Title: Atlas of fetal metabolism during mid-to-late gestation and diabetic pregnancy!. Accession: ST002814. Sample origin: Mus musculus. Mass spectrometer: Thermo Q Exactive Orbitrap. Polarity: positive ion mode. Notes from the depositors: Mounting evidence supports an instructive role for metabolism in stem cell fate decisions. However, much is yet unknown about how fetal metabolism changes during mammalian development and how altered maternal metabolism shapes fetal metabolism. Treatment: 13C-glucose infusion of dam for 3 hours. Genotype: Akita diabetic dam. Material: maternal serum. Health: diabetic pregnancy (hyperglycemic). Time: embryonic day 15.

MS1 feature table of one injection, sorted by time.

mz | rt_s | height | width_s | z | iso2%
211.1162 | 777 | 1.6e4 | 31 | - | -
288.9472 | 777 | 1.2e4 | 156 | - | -
186.1063 | 777 | 9.0e3 | 223 | - | -
353.0253 | 777 | 8.3e3 | 129 | - | -
189.1480 | 777 | 8.2e3 | 171 | - | -
274.1023 | 777 | 8.1e3 | 217 | - | -
145.0967 | 777 | 7.5e3 | 217 | - | -
312.9855 | 777 | 7.3e3 | 137 | - | -
313.9820 | 780 | 2.6e4 | 147 | - | -
190.1313 | 780 | 1.2e4 | 41 | - | -
380.8928 | 780 | 1.1e4 | 66 | - | -
300.9276 | 780 | 1.1e4 | 69 | - | -
390.9625 | 780 | 8.3e3 | 94 | - | -
144.1127 | 780 | 7.6e3 | 38 | - | -
224.1275 | 780 | 6.9e3 | 197 | - | -
444.8922 | 780 | 6.8e3 | 35 | - | -
500.8878 | 780 | 6.1e3 | 48 | - | -
198.9427 | 783 | 1.2e4 | 182 | - | -
299.3044 | 783 | 1.1e4 | 227 | - | -
175.1525 | 783 | 1.1e4 | 17 | - | -
399.8892 | 783 | 8.7e3 | 155 | - | -
186.1117 | 783 | 6.4e3 | 204 | - | -
244.9318 | 787 | 1.9e4 | 164 | - | -
302.9158 | 787 | 8.9e3 | 70 | - | -
246.9212 | 787 | 7.2e3 | 102 | - | -
338.8829 | 787 | 6.9e3 | 88 | - | -
189.1225 | 787 | 6.5e3 | 197 | - | -
129.0656 | 787 | 6.3e3 | 186 | - | -
396.9143 | 790 | 2.7e4 | 168 | - | -
402.8734 | 790 | 8.6e3 | 116 | - | -
324.8976 | 790 | 8.2e3 | 115 | - | -
344.8909 | 790 | 6.2e3 | 60 | - | -
243.9355 | 790 | 4.8e3 | 49 | - | -
504.8586 | 790 | 4.6e3 | 21 | - | -
318.9374 | 794 | 2.1e4 | 168 | - | -
257.1484 | 794 | 1.3e4 | 87 | - | -
395.9180 | 794 | 7.2e3 | 140 | - | -
321.9124 | 797 | 7.6e3 | 155 | - | -
330.0716 | 797 | 6.1e3 | 113 | - | -
323.9088 | 797 | 4.2e3 | 28 | - | -
278.9020 | 801 | 6.1e3 | 152 | - | -
118.0501 | 801 | 5.9e3 | 163 | - | -
331.0525 | 801 | 5.7e3 | 60 | - | -
151.0861 | 801 | 5.3e3 | 88 | - | -
212.0551 | 804 | 8.6e3 | 21 | - | -
217.0225 | 804 | 6.1e3 | 78 | - | -
126.0541 | 804 | 5.0e3 | 32 | - | -
281.2657 | 804 | 4.7e3 | 74 | - | -
198.1230 | 804 | 4.5e3 | 32 | - | -
400.8861 | 808 | 2.6e4 | 179 | - | -
322.9089 | 808 | 2.6e4 | 150 | - | -
115.0866 | 808 | 5.8e3 | 141 | - | -
149.0594 | 808 | 3.9e3 | 39 | - | -
215.0154 | 811 | 9.1e4 | 123 | - | -
158.9215 | 811 | 1.1e4 | 200 | - | -
84.0448 | 811 | 5.2e3 | 117 | - | -
236.1119 | 811 | 4.4e3 | 78 | - | -
212.1762 | 815 | 3.6e4 | 85 | - | -
104.0989 | 815 | 6.4e3 | 138 | - | -
176.0916 | 818 | 1.5e4 | 261 | - | -
177.0857 | 818 | 5.5e3 | 194 | - | -
258.9790 | 818 | 4.9e3 | 18 | - | -
215.1019 | 818 | 4.2e3 | 46 | - | -
434.8902 | 822 | 3.1e4 | 32 | - | -
417.8637 | 822 | 1.3e4 | 32 | - | -
212.1147 | 822 | 1.0e4 | 32 | - | -
212.0700 | 822 | 7.5e3 | 53 | - | -
161.0916 | 822 | 5.7e3 | 156 | - | -
382.1987 | 822 | 4.7e3 | 81 | - | -
315.1478 | 822 | 4.4e3 | 50 | - | -
216.0187 | 825 | 1.3e4 | 126 | - | -
439.8459 | 825 | 1.3e4 | 32 | - | -
325.8952 | 825 | 1.1e4 | 35 | - | -
444.8008 | 825 | 6.1e3 | 21 | - | -
187.0959 | 825 | 4.8e3 | 56 | - | -
495.8464 | 825 | 4.7e3 | 25 | - | -
193.9877 | 825 | 4.6e3 | 53 | - | -
216.1589 | 825 | 4.1e3 | 28 | - | -
230.9895 | 829 | 1.1e4 | 92 | - | -
148.0600 | 829 | 1.0e4 | 220 | - | -
136.0423 | 829 | 9.3e3 | 168 | - | -
300.8429 | 829 | 7.8e3 | 32 | - | -
278.8609 | 829 | 7.3e3 | 35 | - | -
469.0190 | 829 | 6.3e3 | 28 | - | -
120.1018 | 829 | 5.2e3 | 99 | - | -
138.0658 | 829 | 4.2e3 | 35 | - | -
257.9318 | 833 | 2.1e5 | 39 | - | -
262.8872 | 833 | 7.5e4 | 39 | - | -
274.9583 | 833 | 6.8e4 | 39 | - | -
76.0398 | 833 | 5.8e4 | 172 | - | -
279.9137 | 833 | 4.5e4 | 39 | - | -
359.8795 | 833 | 4.2e4 | 35 | - | -
284.8690 | 833 | 4.0e4 | 39 | - | -
105.0741 | 833 | 2.2e4 | 210 | - | -
306.8509 | 833 | 1.2e4 | 32 | - | -
386.8166 | 833 | 1.1e4 | 35 | - | -
196.0799 | 833 | 9.0e3 | 244 | - | -
235.0918 | 833 | 7.6e3 | 67 | - | -
262.1428 | 833 | 6.8e3 | 200 | - | -
117.0658 | 833 | 6.8e3 | 204 | - | -
